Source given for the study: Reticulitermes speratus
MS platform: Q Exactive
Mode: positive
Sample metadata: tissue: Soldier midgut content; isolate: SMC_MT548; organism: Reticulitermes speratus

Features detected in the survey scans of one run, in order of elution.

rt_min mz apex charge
47.10 895.7163 2.5e6 1
47.10 879.7420 7.6e5 1
47.17 900.8028 1.9e7 1
47.17 921.7317 4.0e6 1
47.17 905.7575 1.2e6 1
47.17 926.8177 2.8e5 1
47.21 836.7712 9.6e5 1
47.24 862.7871 4.1e6 1
47.24 883.7162 1.2e6 1
47.24 867.7426 3.4e5 1
47.24 857.7004 2.1e5 1
47.42 888.8026 8.9e5 1
47.42 909.7320 2.7e5 1
47.78 871.7170 5.8e5 1
47.78 855.7418 2.4e5 1
47.78 824.7711 1.9e5 1
47.82 897.7321 5.2e6 1
47.82 850.7872 4.0e6 1
47.82 881.7577 2.1e6 1
47.82 327.0081 2.7e5 -
47.85 876.8031 4.8e7 1
47.85 603.5352 3.0e5 1
47.85 577.5192 2.3e5 1
47.88 902.8183 4.5e7 1
47.88 923.7472 4.8e6 1
47.88 907.7729 2.0e6 1
47.88 259.1904 2.2e5 1
47.88 280.1625 1.4e5 -
47.88 304.2666 1.2e5 -
47.88 876.8748 1.2e5 -
47.98 928.8337 3.7e5 1
48.05 864.8025 6.2e5 1
48.08 890.8184 2.2e6 1
48.08 911.7474 6.3e5 1
48.08 895.7740 2.2e5 1
48.08 885.7318 1.8e5 1
48.29 916.8340 1.5e5 1
48.61 899.7478 5.8e5 1
48.61 883.7738 1.8e5 1
48.65 904.8342 8.1e6 1
